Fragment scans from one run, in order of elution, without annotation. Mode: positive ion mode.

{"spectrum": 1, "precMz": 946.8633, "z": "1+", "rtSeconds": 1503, "msms": [[929.8030, 999], [900.6202, 977], [606.5894, 685], [647.4713, 515], [578.5912, 486], [648.6050, 308], [605.6097, 300], [603.5227, 239], [602.4203, 218], [649.6594, 207], [580.6638, 164], [577.4948, 162], [601.7598, 160], [659.6224, 156]]}

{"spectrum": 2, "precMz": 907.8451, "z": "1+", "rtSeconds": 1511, "msms": [[634.4838, 999], [633.5631, 980], [606.5347, 856], [607.5324, 806], [608.5839, 798], [890.6921, 708], [605.4777, 600], [579.4749, 564], [578.5244, 521], [577.4670, 508], [580.5648, 465], [625.4888, 427], [632.5238, 344], [609.5731, 275]]}

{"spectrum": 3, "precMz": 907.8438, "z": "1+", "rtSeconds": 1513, "msms": [[633.5593, 999], [634.5156, 881], [607.5638, 773], [608.5670, 672], [578.4877, 624], [606.4976, 580], [577.4537, 519], [890.6162, 445], [632.4937, 370], [605.5787, 328], [625.5481, 277], [579.5257, 266], [604.5475, 214], [610.6519, 207]]}

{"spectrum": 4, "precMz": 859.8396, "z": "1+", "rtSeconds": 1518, "msms": [[543.4870, 999], [585.5166, 815], [542.4804, 586], [584.5150, 376], [641.6524, 191], [557.5120, 155], [544.4867, 129], [586.5178, 102], [640.6511, 71], [556.5165, 69], [642.7540, 30]]}

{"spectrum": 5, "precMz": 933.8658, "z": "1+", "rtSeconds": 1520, "msms": [[633.4705, 999], [659.5082, 816], [915.6788, 715], [603.5078, 603], [577.4375, 585], [634.5475, 548], [632.5898, 415], [635.5533, 370], [579.5831, 275], [631.5217, 269], [602.4993, 257], [604.4733, 255], [575.4442, 230], [660.5359, 227]]}

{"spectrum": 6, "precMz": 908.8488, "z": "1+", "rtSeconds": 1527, "msms": [[634.4987, 999], [578.4756, 850], [608.5177, 679], [633.4976, 550], [577.4565, 522], [607.5035, 386], [606.5317, 276], [890.5670, 251], [579.5165, 169], [605.5508, 150], [635.5322, 119], [609.5123, 105], [580.5103, 77], [632.5174, 75]]}

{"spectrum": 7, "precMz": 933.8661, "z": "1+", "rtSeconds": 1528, "msms": [[633.5261, 999], [659.5394, 722], [577.4400, 633], [634.5441, 527], [603.4520, 475], [915.6663, 440], [660.5665, 401], [635.5455, 343], [604.4706, 330], [575.4835, 273], [578.4707, 233], [916.7213, 230], [631.5800, 213], [632.4774, 192]]}

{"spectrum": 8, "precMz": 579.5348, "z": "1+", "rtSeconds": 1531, "msms": [[253.0680, 999], [235.1001, 195], [151.0125, 167], [136.9676, 154], [165.1131, 111], [309.1986, 110], [239.0141, 93], [179.1126, 75], [311.3603, 71], [267.1745, 68], [266.1531, 68], [327.2399, 50], [313.1342, 48], [139.0096, 48]]}

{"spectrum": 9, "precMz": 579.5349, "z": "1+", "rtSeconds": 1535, "msms": [[253.0414, 999], [235.1280, 174], [137.0262, 160], [150.9492, 153], [165.0264, 117], [309.3236, 90], [311.2628, 79], [179.0058, 72], [265.1618, 71], [239.0370, 63], [266.1556, 61], [139.0160, 36], [327.2785, 33], [153.0138, 31]]}

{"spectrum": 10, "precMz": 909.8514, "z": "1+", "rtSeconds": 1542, "msms": [[635.4813, 999], [653.5013, 894], [578.4615, 856], [579.4380, 846], [634.5166, 775], [609.5213, 697], [636.6028, 544], [608.5615, 529], [627.5375, 505], [625.4056, 497], [597.4442, 467], [599.5475, 453], [607.5170, 330], [580.5009, 287]]}

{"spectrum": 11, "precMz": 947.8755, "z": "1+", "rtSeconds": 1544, "msms": [[579.4735, 999], [887.6356, 534], [677.4801, 340], [578.2288, 32], [889.5922, 27]]}

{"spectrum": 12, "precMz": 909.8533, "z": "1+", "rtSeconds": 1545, "msms": [[635.5144, 999], [579.4423, 896], [636.5746, 769], [653.5445, 744], [609.4781, 661], [580.4940, 569], [627.2519, 535], [578.4075, 489], [634.6177, 483], [607.4295, 380], [608.5201, 350], [597.4068, 331], [599.5492, 314], [610.5967, 286]]}

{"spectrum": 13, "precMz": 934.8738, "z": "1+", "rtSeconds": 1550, "msms": [[634.4818, 999], [660.5622, 763], [635.5036, 433], [578.4695, 430], [604.5248, 424], [633.5328, 353], [577.4594, 318], [576.5178, 318], [661.5687, 286], [659.5836, 285], [916.5530, 270], [579.5234, 246], [605.5266, 216], [636.6264, 208]]}

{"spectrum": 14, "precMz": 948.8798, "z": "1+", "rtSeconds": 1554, "msms": [[580.5480, 999], [888.8516, 536], [579.5327, 354], [678.5811, 270], [636.4495, 240], [677.7495, 130], [864.8762, 94], [902.7273, 45], [603.4545, 35]]}

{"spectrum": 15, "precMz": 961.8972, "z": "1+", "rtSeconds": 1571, "msms": [[662.5309, 999], [661.5288, 643], [944.6399, 603], [603.6567, 373], [664.5802, 343], [604.6027, 334], [603.0100, 292], [688.7023, 249], [605.4553, 211], [632.6818, 195], [663.7609, 176], [578.6522, 171], [631.5744, 165], [577.5347, 156]]}

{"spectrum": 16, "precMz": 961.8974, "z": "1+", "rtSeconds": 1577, "msms": [[662.5319, 999], [661.6003, 401], [944.5566, 366], [603.4872, 342], [688.5655, 297], [660.5668, 154], [630.8997, 147], [659.8655, 119], [578.5264, 116], [604.4927, 114], [633.6373, 111], [663.6707, 109], [915.3444, 89], [631.7213, 72]]}

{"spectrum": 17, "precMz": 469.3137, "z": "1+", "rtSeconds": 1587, "msms": [[400.7889, 999], [325.1115, 453], [451.4267, 436], [450.7857, 396], [452.2464, 260], [423.0477, 197], [383.8523, 123], [326.2214, 116], [409.0982, 110], [299.1595, 95], [427.0575, 77], [410.9320, 75], [341.0071, 68], [368.4084, 65]]}

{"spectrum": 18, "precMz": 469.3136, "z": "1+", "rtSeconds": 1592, "msms": [[400.8557, 999], [325.2150, 660], [451.3936, 596], [450.8279, 584], [408.9019, 274], [410.9426, 251], [422.9972, 223], [452.3296, 184], [395.8587, 152], [410.1167, 122], [386.8057, 105], [427.1537, 94], [459.4658, 88], [299.0502, 85]]}

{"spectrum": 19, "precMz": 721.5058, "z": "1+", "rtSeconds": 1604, "msms": [[674.7629, 999], [652.6335, 666], [635.8085, 437], [653.4564, 215], [690.4034, 196], [619.0536, 161], [650.6946, 134], [659.3089, 123], [675.8664, 114], [675.2728, 81], [522.3636, 69], [718.6364, 66], [703.6364, 60], [227.2727, 58]]}

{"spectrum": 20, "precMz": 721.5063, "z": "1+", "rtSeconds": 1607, "msms": [[652.8090, 999], [283.2486, 711], [661.1497, 208], [397.4065, 119], [702.5441, 115], [636.0458, 91], [661.7630, 83], [284.3221, 77], [452.6815, 71], [675.8555, 67], [471.2283, 66], [311.0909, 37], [680.8182, 36], [308.2727, 30]]}

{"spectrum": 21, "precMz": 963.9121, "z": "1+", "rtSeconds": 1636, "msms": [[664.6284, 999], [663.4599, 899], [662.6136, 722], [690.6518, 600], [633.3431, 537], [578.5836, 463], [605.4469, 381], [606.4314, 313], [634.4755, 288], [689.7274, 286], [945.7919, 276], [577.5234, 270], [603.4415, 193], [895.1841, 188]]}

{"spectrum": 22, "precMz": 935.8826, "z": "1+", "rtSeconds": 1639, "msms": [[662.5189, 999], [578.4849, 784], [577.4453, 593], [636.5914, 580], [661.5386, 508], [635.5332, 309], [634.4768, 193], [606.5041, 155], [605.4717, 111], [918.7195, 100], [633.5035, 86], [918.2108, 51], [549.5084, 35], [550.6852, 34]]}

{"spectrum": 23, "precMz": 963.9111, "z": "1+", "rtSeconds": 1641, "msms": [[664.6229, 999], [663.7418, 944], [690.6465, 594], [605.6501, 554], [946.9073, 447], [634.5754, 434], [689.5994, 380], [662.6277, 357], [577.4581, 314], [578.4064, 291], [661.7795, 219], [550.3134, 146], [691.5009, 126], [329.1463, 119]]}

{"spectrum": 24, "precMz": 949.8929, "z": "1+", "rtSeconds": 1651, "msms": [[676.5535, 999], [578.5183, 796], [650.6086, 649], [649.6654, 609], [881.9563, 588], [877.7013, 355], [675.8842, 287], [932.5560, 284], [932.0362, 219], [577.6444, 217], [594.4075, 213], [678.7283, 196], [931.1357, 172], [620.4101, 168]]}

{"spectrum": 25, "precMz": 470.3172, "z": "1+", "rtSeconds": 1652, "msms": [[451.8266, 999], [402.9480, 501], [424.0415, 488], [256.9660, 473], [401.9338, 461], [425.9606, 337], [410.8478, 232], [409.8963, 205], [454.3367, 103], [384.9246, 99], [382.2577, 98], [431.9207, 80], [256.2185, 71], [395.9077, 65]]}

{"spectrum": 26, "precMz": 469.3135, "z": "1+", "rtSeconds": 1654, "msms": [[400.9307, 999], [450.9032, 425], [451.5079, 406], [325.1912, 343], [422.9957, 167], [450.3846, 143], [410.8743, 128], [452.3176, 110], [426.5085, 88], [395.9169, 80], [368.3441, 65], [424.3668, 47], [440.9959, 40], [299.1397, 40]]}

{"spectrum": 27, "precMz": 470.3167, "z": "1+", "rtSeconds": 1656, "msms": [[451.8336, 999], [423.8035, 684], [401.9635, 479], [411.0974, 340], [403.0440, 315], [257.0120, 292], [453.3705, 261], [428.8847, 222], [425.8230, 161], [384.9164, 149], [316.7413, 146], [434.1919, 117], [411.9115, 117], [326.2947, 109]]}

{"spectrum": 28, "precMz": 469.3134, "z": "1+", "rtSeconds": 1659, "msms": [[400.8983, 999], [451.0108, 615], [325.0753, 317], [451.8037, 192], [452.4492, 187], [401.9240, 171], [423.2090, 111], [299.3663, 103], [409.0806, 100], [409.9250, 92], [402.9635, 80], [339.0064, 79], [410.8957, 77], [424.9160, 60]]}

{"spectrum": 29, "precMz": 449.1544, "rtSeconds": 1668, "msms": [[235.9991, 999], [430.9451, 166], [380.8852, 164], [431.4696, 104], [402.9258, 91], [388.9064, 80], [382.0283, 69], [364.0187, 64], [390.8922, 58], [430.3524, 30], [408.1884, 28], [403.7817, 27], [419.3551, 21], [423.0824, 21]]}

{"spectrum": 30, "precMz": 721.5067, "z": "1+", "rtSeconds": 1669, "msms": [[652.7782, 999], [283.2136, 992], [674.7764, 693], [682.0421, 420], [284.2315, 267], [704.2629, 154], [653.9471, 127], [525.1837, 117], [183.9487, 112], [675.7747, 99], [634.4978, 88], [676.4111, 80], [661.2258, 73], [605.6364, 54]]}

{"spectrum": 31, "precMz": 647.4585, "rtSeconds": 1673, "msms": [[441.1849, 999], [591.3829, 508], [385.2850, 230], [311.3141, 169], [600.8743, 151], [347.2120, 149], [629.0397, 146], [578.7711, 142], [283.3220, 126], [587.0182, 104], [297.3455, 79], [629.8119, 63], [423.4043, 60], [329.2518, 51]]}

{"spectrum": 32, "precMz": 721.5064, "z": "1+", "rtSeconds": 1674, "msms": [[652.8335, 999], [702.7924, 523], [283.3348, 500], [662.5680, 313], [675.1010, 254], [653.5753, 234], [703.7278, 135], [677.5919, 134], [585.9602, 89], [298.6887, 87], [538.1818, 47], [698.6364, 47], [661.0909, 44], [381.3636, 43]]}

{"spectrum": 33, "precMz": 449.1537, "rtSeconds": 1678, "msms": [[236.0909, 999], [430.9760, 393], [380.9444, 297], [403.0658, 108], [433.0048, 79], [389.0202, 73], [389.9121, 62], [363.9331, 47], [390.8528, 45], [393.2752, 41], [169.0115, 30], [340.2761, 26], [239.0055, 24], [261.1905, 24]]}

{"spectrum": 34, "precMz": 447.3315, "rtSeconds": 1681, "msms": [[378.8462, 999], [430.9995, 638], [171.1154, 330], [429.0910, 185], [379.9561, 55], [386.9205, 54], [343.0584, 44], [402.9880, 36], [364.9615, 36], [316.9745, 29], [348.9574, 24], [344.8657, 24], [401.0436, 21]]}

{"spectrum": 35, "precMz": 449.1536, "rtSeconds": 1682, "msms": [[235.9777, 999], [431.1819, 223], [380.9279, 156], [402.9095, 117], [433.0533, 61], [408.2090, 31], [406.1436, 31], [250.2658, 31], [427.0863, 30], [389.0334, 28], [318.8286, 27]]}

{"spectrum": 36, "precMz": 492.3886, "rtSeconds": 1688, "msms": [[171.0383, 999], [424.8572, 143], [423.9265, 104], [473.8125, 88], [474.7551, 61], [432.9051, 57], [406.9146, 57], [446.9806, 57], [434.0038, 55], [448.0135, 49], [445.8539, 49], [442.8087, 46], [431.9900, 39], [378.8700, 38]]}

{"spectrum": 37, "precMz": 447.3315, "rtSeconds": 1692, "msms": [[378.8509, 999], [430.9273, 667], [171.0938, 274], [428.8311, 125], [400.8520, 83], [379.7720, 65], [429.4655, 61], [316.9838, 59], [303.0111, 46], [386.8976, 43], [343.0410, 41], [364.9898, 34], [388.8245, 29], [340.9038, 23]]}

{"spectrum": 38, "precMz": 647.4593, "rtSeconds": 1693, "msms": [[441.1869, 999], [591.3097, 647], [385.2600, 264], [578.7853, 172], [587.2536, 142], [311.2528, 130], [628.6702, 129], [347.1837, 118], [601.0872, 108], [283.2611, 107], [629.6533, 101], [297.1422, 95], [579.7895, 86], [624.0812, 74]]}

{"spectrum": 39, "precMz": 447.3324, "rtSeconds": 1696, "msms": [[378.8073, 999], [431.1208, 567], [171.0933, 325], [428.9625, 218], [387.0607, 52], [364.8952, 51], [302.9104, 47], [317.0521, 42], [361.9692, 38], [400.9295, 30], [401.9413, 28], [411.3676, 22], [341.1890, 21]]}

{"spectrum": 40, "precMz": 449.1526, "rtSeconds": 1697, "msms": [[236.0116, 999], [380.9182, 351], [431.0084, 340], [403.0106, 99], [433.1223, 86], [413.2054, 84], [363.9213, 73], [389.2074, 57], [306.8843, 48], [388.6687, 34], [406.0070, 34], [405.0669, 34], [432.2799, 30], [365.3718, 30]]}

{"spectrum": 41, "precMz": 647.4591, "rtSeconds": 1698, "msms": [[441.1987, 999], [591.4673, 579], [385.1688, 227], [628.7122, 172], [347.2363, 163], [578.8410, 138], [629.5809, 108], [311.2597, 95], [329.2533, 94], [535.4672, 61], [600.9298, 58], [586.6591, 54], [297.3426, 54], [587.5402, 50]]}

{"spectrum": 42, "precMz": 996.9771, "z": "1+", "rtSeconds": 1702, "msms": [[667.5847, 999], [666.6699, 808], [669.6361, 197], [668.7402, 156], [979.7907, 94], [928.8104, 39], [950.5110, 23], [978.7311, 21]]}

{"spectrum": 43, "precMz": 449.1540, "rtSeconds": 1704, "msms": [[235.9795, 999], [380.9130, 266], [431.0372, 263], [402.9302, 114], [367.1120, 110], [433.1047, 102], [393.2835, 93], [388.9164, 79], [254.2164, 52], [390.9438, 46], [390.0018, 43], [382.0023, 39], [430.1032, 30], [380.4100, 21]]}

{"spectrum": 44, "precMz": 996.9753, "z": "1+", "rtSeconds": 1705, "msms": [[667.5513, 999], [666.5868, 594], [669.5689, 192], [668.5499, 106], [979.6308, 92]]}

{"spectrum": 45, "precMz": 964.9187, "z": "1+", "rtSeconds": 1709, "msms": [[578.4186, 999], [691.3449, 722], [691.8592, 565], [690.6394, 531], [579.4966, 479], [663.6022, 366], [634.6083, 361], [664.6467, 355], [665.9324, 321], [665.4319, 294], [577.6223, 289], [896.3151, 283], [946.6630, 244], [918.0607, 187]]}

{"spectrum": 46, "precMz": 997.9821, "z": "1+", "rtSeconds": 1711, "msms": [[668.6085, 999], [667.5743, 856], [666.5734, 245], [669.6551, 183], [670.7373, 145], [980.8275, 143], [980.1804, 30]]}

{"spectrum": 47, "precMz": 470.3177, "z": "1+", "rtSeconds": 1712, "msms": [[451.7713, 999], [256.8898, 807], [423.9507, 762], [452.4039, 681], [403.0388, 632], [401.8226, 459], [426.9719, 287], [395.9549, 172], [410.9273, 163], [453.2668, 152], [385.0423, 128], [412.0876, 116], [427.7718, 103], [428.8695, 96]]}

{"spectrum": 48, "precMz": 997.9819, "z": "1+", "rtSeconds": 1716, "msms": [[668.5739, 999], [667.5975, 909], [666.6453, 281], [670.6343, 209], [669.5952, 176], [980.8566, 57], [980.2761, 49]]}

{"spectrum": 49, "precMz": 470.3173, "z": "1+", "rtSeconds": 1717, "msms": [[451.8904, 999], [452.6529, 717], [401.9915, 590], [256.9708, 579], [403.0865, 470], [423.6989, 349], [396.0779, 333], [410.4099, 278], [441.7068, 227], [424.2489, 187], [425.9889, 169], [325.2514, 161], [409.7094, 141], [411.3640, 140]]}

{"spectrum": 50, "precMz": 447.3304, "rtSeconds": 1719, "msms": [[378.8391, 999], [430.9096, 543], [171.0960, 221], [428.7601, 203], [400.9301, 80], [429.7050, 75], [364.8558, 64], [379.8143, 57], [401.9237, 38], [362.0783, 36], [405.2025, 35], [386.9436, 35], [317.0427, 25], [410.7983, 23]]}

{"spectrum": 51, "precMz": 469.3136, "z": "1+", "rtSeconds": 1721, "msms": [[400.8843, 999], [451.4681, 603], [325.1263, 357], [386.8612, 191], [338.8994, 186], [423.0015, 153], [425.1524, 152], [411.0581, 137], [445.0927, 84], [327.3580, 72], [384.8947, 68], [410.0445, 60], [181.0513, 55], [301.1768, 53]]}

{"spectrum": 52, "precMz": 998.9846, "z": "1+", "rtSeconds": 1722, "msms": [[668.5890, 999], [669.5749, 959], [667.5646, 599], [670.5786, 315], [671.8159, 288], [666.5093, 151], [930.7402, 101], [981.7593, 94], [981.1716, 90], [952.8098, 25]]}

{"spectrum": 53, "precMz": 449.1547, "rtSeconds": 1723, "msms": [[236.0647, 999], [380.9719, 321], [431.1892, 290], [402.9550, 181], [254.2394, 93], [433.1959, 88], [404.9838, 73], [388.9600, 69], [239.0498, 48], [104.9554, 43], [363.8170, 43], [366.7266, 39], [319.8995, 38], [425.4581, 36]]}

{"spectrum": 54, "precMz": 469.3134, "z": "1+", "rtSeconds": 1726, "msms": [[400.8130, 999], [469.3197, 297], [325.0639, 269], [422.9321, 256], [451.3636, 225], [450.7546, 221], [452.1835, 93], [425.9586, 89], [409.0929, 74], [171.1228, 59], [401.8380, 57], [337.2666, 57], [383.9130, 53], [395.8353, 45]]}

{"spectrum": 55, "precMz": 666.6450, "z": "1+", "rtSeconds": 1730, "msms": [[311.3253, 999], [598.6885, 955], [293.2802, 786], [354.2473, 384], [597.7925, 342], [606.8460, 305], [648.2408, 207], [275.3217, 151], [609.9193, 147], [309.3427, 140], [608.5853, 137], [621.1431, 121], [619.8040, 119], [610.4441, 116]]}

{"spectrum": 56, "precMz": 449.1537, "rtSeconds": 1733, "msms": [[235.9665, 999], [380.9386, 310], [430.9478, 234], [402.8919, 153], [365.1230, 70], [388.9567, 46], [363.9615, 45], [406.9455, 44], [431.6734, 36], [194.1383, 34], [432.3900, 30], [393.3167, 25], [285.0511, 25], [320.0561, 23]]}

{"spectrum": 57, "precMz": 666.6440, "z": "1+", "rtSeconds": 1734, "msms": [[293.3228, 999], [311.2688, 516], [598.8060, 500], [275.2532, 441], [309.3047, 358], [374.3539, 252], [620.9189, 187], [354.3737, 164], [598.0340, 144], [622.6460, 126], [648.0231, 108], [619.4242, 95], [649.8265, 92], [610.4133, 91]]}

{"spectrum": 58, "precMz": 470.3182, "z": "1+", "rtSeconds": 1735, "msms": [[451.8396, 999], [257.0362, 472], [401.9082, 438], [423.8455, 381], [425.9633, 320], [410.1113, 199], [452.8672, 157], [410.7969, 147], [395.8912, 131], [450.0912, 127], [326.1877, 126], [400.9270, 115], [424.9529, 109], [396.7389, 103]]}

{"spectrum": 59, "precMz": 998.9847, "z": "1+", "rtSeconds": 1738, "msms": [[668.6318, 999], [669.5944, 862], [667.6640, 623], [670.7171, 276], [666.7540, 156], [671.7039, 152], [981.5770, 135]]}

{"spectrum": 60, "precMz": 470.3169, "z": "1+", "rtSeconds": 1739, "msms": [[451.6923, 999], [402.9561, 458], [423.9827, 431], [256.9750, 419], [402.0463, 225], [424.9406, 216], [441.8359, 215], [412.7596, 206], [425.8767, 205], [396.0671, 202], [426.8465, 195], [410.0179, 193], [421.0161, 186], [428.0005, 111]]}

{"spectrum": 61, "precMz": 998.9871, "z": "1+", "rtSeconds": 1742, "msms": [[668.6215, 999], [669.6169, 687], [667.5887, 506], [670.6140, 184], [671.6315, 152], [981.4198, 137], [666.5245, 55], [930.5544, 30], [980.5329, 23]]}

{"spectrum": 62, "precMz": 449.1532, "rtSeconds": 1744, "msms": [[236.0498, 999], [380.9803, 582], [431.0459, 541], [402.8718, 191], [388.9163, 159], [363.8538, 94], [320.0576, 80], [254.2116, 79], [393.3056, 76], [344.9985, 62], [433.1388, 48], [408.3642, 37], [399.1358, 36], [255.2669, 35]]}

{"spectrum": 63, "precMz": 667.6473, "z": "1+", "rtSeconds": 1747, "msms": [[293.2164, 999], [598.8922, 688], [294.2238, 638], [355.3489, 308], [310.0495, 276], [621.8571, 275], [311.3617, 190], [644.2566, 149], [607.0915, 133], [624.1848, 133], [284.2772, 121], [200.9559, 104], [565.9442, 87], [626.2273, 87]]}

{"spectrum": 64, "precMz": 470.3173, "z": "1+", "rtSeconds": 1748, "msms": [[401.9445, 999], [256.9167, 997], [409.9721, 706], [423.9777, 561], [402.9071, 470], [425.7498, 420], [411.6800, 389], [384.9349, 287], [452.3398, 280], [424.8660, 260], [426.2541, 256], [453.1838, 226], [395.7741, 221], [412.8917, 207]]}

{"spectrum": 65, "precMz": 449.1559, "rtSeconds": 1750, "msms": [[235.9775, 999], [380.9529, 447], [431.2817, 362], [402.8481, 155], [388.9356, 93], [430.3652, 92], [432.9966, 92], [254.3112, 86], [432.1718, 55], [381.9649, 54], [239.2283, 50], [390.8490, 48], [404.9602, 44], [363.8991, 35]]}

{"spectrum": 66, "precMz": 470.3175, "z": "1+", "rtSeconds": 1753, "msms": [[402.7785, 999], [451.7717, 900], [256.9831, 749], [401.9364, 629], [425.9223, 561], [424.7405, 321], [449.9584, 309], [452.5093, 307], [424.0458, 213], [410.8623, 212], [453.2248, 180], [386.0371, 172], [395.8138, 125], [433.9104, 107]]}

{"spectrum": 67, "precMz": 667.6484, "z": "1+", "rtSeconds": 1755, "msms": [[293.1910, 999], [598.9081, 762], [294.3077, 590], [312.0744, 354], [354.3419, 336], [516.2061, 300], [353.4247, 292], [276.2770, 250], [375.3705, 248], [620.9028, 239], [649.9163, 226], [599.8297, 154], [275.2826, 150], [650.5377, 142]]}

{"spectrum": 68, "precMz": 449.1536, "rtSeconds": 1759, "msms": [[236.0538, 999], [380.9046, 537], [430.9920, 461], [381.9769, 137], [402.8507, 135], [389.1266, 123], [404.9314, 112], [254.2738, 98], [432.9483, 80], [320.1012, 66], [407.3594, 59], [330.7416, 56], [296.7760, 48], [431.9790, 45]]}

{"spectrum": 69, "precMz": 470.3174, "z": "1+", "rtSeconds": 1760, "msms": [[256.9180, 999], [451.7821, 965], [401.8858, 940], [423.9552, 803], [402.9060, 438], [450.0336, 420], [412.8487, 318], [451.0477, 287], [409.9725, 261], [411.0339, 210], [353.9694, 193], [157.1770, 150], [400.8246, 150], [447.3140, 130]]}

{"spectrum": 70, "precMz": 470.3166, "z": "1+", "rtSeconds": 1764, "msms": [[451.7856, 999], [401.9475, 639], [423.9245, 618], [410.1143, 598], [256.9503, 585], [425.9143, 470], [402.8124, 433], [410.8523, 191], [396.6896, 153], [452.9095, 122], [411.9511, 113], [442.3364, 95], [424.8418, 90], [298.2318, 73]]}

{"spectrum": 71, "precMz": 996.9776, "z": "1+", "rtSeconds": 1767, "msms": [[666.5955, 999], [667.6025, 302], [668.6057, 216], [978.6332, 52], [669.6165, 52], [979.7420, 28]]}

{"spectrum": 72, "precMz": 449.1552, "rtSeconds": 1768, "msms": [[236.0652, 999], [431.0929, 582], [380.9094, 539], [402.9105, 168], [382.0350, 125], [405.9752, 124], [403.8722, 104], [389.0341, 81], [334.2873, 69], [239.2732, 69], [319.9205, 67], [363.8936, 62], [393.1397, 46], [196.1300, 45]]}

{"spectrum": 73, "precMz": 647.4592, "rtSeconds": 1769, "msms": [[441.1754, 999], [591.2747, 461], [385.2371, 235], [347.2656, 214], [578.9118, 171], [628.8412, 105], [283.2225, 94], [311.3728, 88], [329.1860, 78], [600.9051, 76], [629.5701, 74], [586.8491, 72], [479.2397, 55], [291.1143, 53]]}

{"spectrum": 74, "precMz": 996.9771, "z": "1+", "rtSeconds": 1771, "msms": [[666.5590, 999], [667.5757, 442], [668.6390, 221], [669.6026, 90], [979.6636, 41], [978.4479, 33]]}

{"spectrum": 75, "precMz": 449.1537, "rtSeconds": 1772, "msms": [[236.0704, 999], [380.9297, 623], [431.0276, 546], [403.0056, 293], [388.8383, 211], [432.8734, 123], [366.9606, 88], [390.0373, 79], [381.8452, 72], [404.9604, 70], [420.8138, 60], [413.0959, 58], [364.9115, 46], [223.2272, 38]]}

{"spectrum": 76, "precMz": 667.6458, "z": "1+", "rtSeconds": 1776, "msms": [[293.2921, 999], [354.3109, 713], [294.3240, 632], [599.9565, 306], [374.3557, 304], [355.3258, 252], [275.1946, 251], [357.3768, 225], [649.3433, 213], [582.9590, 210], [336.3570, 186], [598.9777, 182], [335.2756, 153], [276.1357, 138]]}

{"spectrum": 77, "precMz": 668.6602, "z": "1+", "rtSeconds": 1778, "msms": [[311.3275, 999], [295.3093, 856], [354.3017, 485], [622.9575, 471], [516.1199, 415], [600.6693, 370], [275.1988, 309], [276.3041, 302], [650.7074, 276], [293.1796, 210], [294.3608, 188], [356.3921, 187], [632.9149, 178], [601.3619, 164]]}

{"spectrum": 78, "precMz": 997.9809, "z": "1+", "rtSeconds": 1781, "msms": [[668.6061, 999], [667.6405, 891], [666.5553, 268], [670.5998, 207], [669.5530, 181], [980.7567, 96]]}

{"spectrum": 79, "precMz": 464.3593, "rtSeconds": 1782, "msms": [[171.0586, 999], [446.5485, 112], [447.1856, 104], [396.9971, 40]]}

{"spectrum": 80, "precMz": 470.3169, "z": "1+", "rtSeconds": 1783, "msms": [[451.8505, 999], [424.0240, 696], [256.9117, 652], [401.7621, 583], [402.9741, 476], [425.7822, 396], [326.2166, 301], [452.7967, 282], [384.9406, 215], [355.0815, 210], [409.6805, 196], [428.3290, 173], [385.9015, 157], [381.8248, 155]]}

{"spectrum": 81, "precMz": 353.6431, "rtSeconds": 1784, "msms": [[312.0279, 999], [284.9850, 811], [334.9259, 766], [309.9278, 274], [336.0804, 220], [295.3159, 165], [292.8244, 110], [311.0480, 107], [312.7420, 94], [293.9868, 90], [344.4053, 89], [316.8494, 83], [217.1940, 82], [285.9458, 79]]}

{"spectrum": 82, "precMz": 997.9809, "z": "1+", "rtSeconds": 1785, "msms": [[667.6222, 999], [668.5867, 937], [666.6334, 304], [669.6082, 213], [670.6554, 205], [980.5517, 123]]}

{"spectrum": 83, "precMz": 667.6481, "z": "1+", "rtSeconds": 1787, "msms": [[294.3224, 999], [354.3794, 611], [355.4351, 544], [600.0242, 397], [293.2292, 384], [588.5699, 378], [296.0723, 272], [309.3723, 235], [353.3813, 230], [276.2339, 221], [649.9496, 204], [356.3966, 181], [511.0393, 162], [644.3181, 157]]}

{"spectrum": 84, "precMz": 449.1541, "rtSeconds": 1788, "msms": [[235.9784, 999], [380.9444, 714], [431.1929, 337], [403.0625, 198], [430.3686, 120], [320.0627, 115], [393.2274, 83], [391.0791, 59], [337.2614, 55], [239.0070, 47], [389.0889, 44], [365.0850, 43], [188.9593, 43], [366.9794, 41]]}

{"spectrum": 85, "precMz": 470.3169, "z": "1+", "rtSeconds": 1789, "msms": [[256.9363, 999], [423.9883, 784], [402.9248, 670], [451.8748, 502], [425.8586, 498], [425.1008, 365], [402.0144, 344], [452.8713, 274], [428.3572, 144], [395.8347, 132], [434.1365, 129], [389.0908, 127], [410.9230, 113], [411.7803, 91]]}

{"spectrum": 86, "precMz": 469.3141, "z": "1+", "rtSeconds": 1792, "msms": [[401.0101, 999], [450.7343, 536], [451.5160, 479], [325.0690, 414], [423.0121, 249], [452.3444, 179], [425.9002, 177], [423.9374, 140], [408.8788, 110], [410.8922, 102], [401.9939, 67], [277.2291, 64], [162.9877, 59], [428.0023, 56]]}

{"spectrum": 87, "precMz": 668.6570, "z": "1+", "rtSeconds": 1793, "msms": [[283.3214, 999], [600.9041, 867], [311.2866, 840], [622.8123, 300], [516.1906, 216], [295.1764, 184], [651.1951, 149], [646.1776, 143], [600.1742, 141], [650.6807, 135], [293.2010, 125], [517.0812, 108], [355.3661, 90], [611.2289, 78]]}

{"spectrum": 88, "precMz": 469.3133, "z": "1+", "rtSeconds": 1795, "msms": [[400.9418, 999], [450.9525, 480], [324.9756, 400], [402.0075, 142], [338.7757, 128], [423.0934, 124], [424.0070, 116], [408.8387, 115], [157.0757, 74], [410.8001, 65], [452.2931, 63], [433.2028, 53], [451.7836, 50], [171.1820, 40]]}

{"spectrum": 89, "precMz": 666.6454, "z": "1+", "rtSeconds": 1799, "msms": [[293.2830, 999], [598.8350, 571], [311.3027, 420], [649.1219, 233], [356.3423, 222], [353.3489, 168], [283.2867, 136], [598.0181, 127], [374.4116, 127], [358.0702, 79], [606.4330, 79], [233.1851, 72], [620.3830, 70], [584.9474, 68]]}

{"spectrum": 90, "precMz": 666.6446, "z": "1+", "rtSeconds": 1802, "msms": [[293.1807, 999], [598.8242, 591], [311.2241, 577], [283.1378, 309], [275.2286, 289], [309.1324, 279], [356.2935, 181], [648.9899, 178], [647.9140, 127], [353.4205, 111], [610.3597, 110], [587.6341, 103], [584.8076, 96], [629.7150, 89]]}

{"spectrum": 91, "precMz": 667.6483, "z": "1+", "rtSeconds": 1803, "msms": [[293.3318, 999], [355.3675, 679], [598.9239, 639], [599.9517, 525], [294.2545, 523], [312.2611, 474], [621.8854, 456], [516.0739, 452], [275.3224, 401], [311.3886, 304], [649.7390, 250], [624.4596, 233], [374.3488, 176], [649.2285, 167]]}

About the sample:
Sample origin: Mus musculus
Instrument: LTQ-FT Thermo Scientific
Run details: material: hepatocyte lipid droplets; genotype: wild type; treatment: fed normal chow diet; method: TG positive mode LC-MS, LTQ ion trap
Study: MetaboLights MTBLS26 - GNPS Lipidomic analysis of lipid droplets from murine hepatocytes reveals distinct signatures for nutritional stress.
Tags: murine
Accession: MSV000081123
